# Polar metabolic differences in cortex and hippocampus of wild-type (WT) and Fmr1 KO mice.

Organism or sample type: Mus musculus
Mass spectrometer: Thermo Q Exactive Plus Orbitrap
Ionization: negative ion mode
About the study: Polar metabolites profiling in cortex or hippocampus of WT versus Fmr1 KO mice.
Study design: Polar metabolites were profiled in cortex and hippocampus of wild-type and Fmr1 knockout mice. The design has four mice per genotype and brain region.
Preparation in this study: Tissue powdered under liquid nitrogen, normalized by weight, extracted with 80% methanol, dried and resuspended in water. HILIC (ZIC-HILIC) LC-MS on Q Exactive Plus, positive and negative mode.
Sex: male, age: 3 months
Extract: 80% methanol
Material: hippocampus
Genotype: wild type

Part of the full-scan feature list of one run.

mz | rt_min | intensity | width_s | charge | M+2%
167.001 | 9.62 | 4.2e4 | 6 | - | -
367.065 | 9.62 | 4.2e4 | 16 | - | -
382.135 | 9.62 | 3.5e4 | 17 | - | -
241.030 | 9.62 | 3.4e4 | 9 | - | -
156.935 | 9.62 | 3.3e4 | 9 | - | -
455.926 | 9.62 | 3.2e4 | 10 | - | -
457.888 | 9.62 | 2.4e5 | 14 | 1 | 4
335.966 | 9.62 | 8.0e4 | 16 | - | -
96.937 | 9.64 | 1.5e5 | 13 | - | -
78.935 | 9.64 | 1.2e5 | 13 | - | -
97.000 | 9.64 | 1.1e5 | 6 | - | -
78.949 | 9.64 | 8.5e4 | 4 | - | -
404.053 | 9.64 | 7.7e4 | 13 | - | -
555.865 | 9.64 | 7.0e4 | 14 | - | -
686.123 | 9.64 | 6.3e4 | 20 | - | -
350.934 | 9.64 | 5.9e4 | 16 | - | -
296.869 | 9.64 | 4.1e4 | 16 | - | -
629.896 | 9.64 | 4.1e4 | 13 | - | -
455.911 | 9.64 | 4.0e4 | 15 | - | -
176.927 | 9.66 | 2.4e5 | 11 | - | -
194.938 | 9.66 | 2.0e5 | 17 | - | -
448.911 | 9.66 | 1.1e5 | 14 | 1 | -
177.939 | 9.66 | 9.8e4 | 11 | - | -
140.975 | 9.66 | 5.2e4 | 11 | - | -
294.928 | 9.66 | 4.8e4 | 13 | - | -
176.858 | 9.66 | 4.6e4 | 17 | - | -
220.146 | 9.66 | 4.5e4 | 4 | - | -
246.073 | 9.66 | 4.5e4 | 23 | - | -
421.025 | 9.66 | 4.1e4 | 11 | - | -
194.936 | 9.69 | 2.2e5 | 11 | - | -
71.012 | 9.69 | 2.1e5 | 7 | - | -
216.915 | 9.69 | 8.8e4 | 19 | - | -
194.857 | 9.69 | 4.4e4 | 11 | - | -
319.036 | 9.69 | 3.4e4 | 11 | - | -
303.095 | 9.69 | 3.3e4 | 7 | - | -
308.058 | 9.69 | 7.1e4 | 24 | - | -
420.022 | 9.71 | 2.6e5 | 14 | - | -
133.007 | 9.71 | 1.4e5 | 7 | - | -
231.135 | 9.71 | 1.4e5 | 12 | - | -
416.842 | 9.71 | 1.4e5 | 13 | - | -
380.945 | 9.71 | 7.2e4 | 13 | - | -
330.879 | 9.71 | 7.0e4 | 19 | - | -
314.893 | 9.71 | 5.4e4 | 14 | - | -
232.902 | 9.71 | 5.1e4 | 27 | - | -
224.032 | 9.71 | 4.6e4 | 14 | - | -
185.117 | 9.71 | 4.2e4 | 6 | - | -
279.233 | 9.71 | 3.8e4 | 53 | - | -
156.065 | 9.71 | 3.5e4 | 13 | - | -
414.868 | 9.72 | 4.0e4 | 18 | - | -
198.917 | 9.74 | 2.1e5 | 24 | - | -
253.050 | 9.74 | 1.6e5 | 33 | - | -
152.926 | 9.74 | 7.6e4 | 34 | - | -
160.929 | 9.74 | 5.5e4 | 10 | - | -
198.905 | 9.74 | 4.9e4 | 11 | - | -
127.075 | 9.74 | 4.8e4 | 34 | - | -
96.959 | 9.76 | 3.1e5 | 6 | - | -
610.800 | 9.76 | 1.6e5 | 16 | 1 | -
266.088 | 9.76 | 1.6e5 | 15 | 1 | -
412.870 | 9.76 | 1.6e5 | 23 | 1 | 22
96.973 | 9.76 | 1.5e5 | 17 | - | -
103.002 | 9.76 | 1.4e5 | 11 | - | -
412.882 | 9.76 | 1.2e5 | 23 | - | -
118.950 | 9.76 | 1.2e5 | 29 | - | -
634.745 | 9.76 | 9.5e4 | 7 | 1 | -
364.065 | 9.76 | 9.5e4 | 11 | - | -
157.119 | 9.76 | 4.8e4 | 7 | - | -
167.001 | 9.76 | 4.3e4 | 11 | - | -
296.895 | 9.76 | 3.6e4 | 14 | - | -
397.890 | 9.76 | 3.6e4 | 16 | - | -
283.191 | 9.76 | 3.3e4 | 6 | - | -
436.828 | 9.76 | 1.4e5 | 16 | - | -
478.922 | 9.76 | 6.1e4 | 16 | - | -
381.083 | 9.76 | 3.5e4 | 18 | - | -
390.900 | 9.78 | 2.7e5 | 18 | - | -
176.927 | 9.78 | 1.9e5 | 11 | - | -
96.938 | 9.78 | 1.2e5 | 14 | - | -
298.858 | 9.78 | 1.2e5 | 13 | - | -
96.974 | 9.78 | 1.2e5 | 7 | - | -
231.098 | 9.78 | 1.0e5 | 19 | - | -
488.877 | 9.78 | 1.0e5 | 14 | - | -
135.944 | 9.78 | 9.1e4 | 27 | - | -
261.038 | 9.78 | 7.9e4 | 14 | - | -
110.999 | 9.78 | 4.9e4 | 14 | - | -
586.855 | 9.78 | 4.4e4 | 11 | - | -
194.859 | 9.78 | 3.8e4 | 6 | - | -
133.008 | 9.81 | 3.0e5 | 7 | - | -
136.948 | 9.81 | 1.2e5 | 34 | - | -
398.886 | 9.81 | 1.1e5 | 18 | - | -
554.779 | 9.81 | 6.8e4 | 17 | - | -
732.723 | 9.81 | 6.6e4 | 9 | - | -
652.756 | 9.81 | 6.4e4 | 13 | - | -
387.117 | 9.81 | 5.7e4 | 17 | - | -
189.131 | 9.81 | 5.0e4 | 6 | - | -
107.049 | 9.81 | 4.5e4 | 7 | - | -
374.957 | 9.81 | 3.7e4 | 13 | - | -
201.113 | 9.81 | 3.7e4 | 7 | - | -
275.028 | 9.81 | 3.5e4 | 4 | - | -
133.008 | 9.83 | 3.3e5 | 7 | - | -
121.028 | 9.83 | 3.2e5 | 46 | - | -
130.086 | 9.83 | 2.8e5 | 181 | - | -
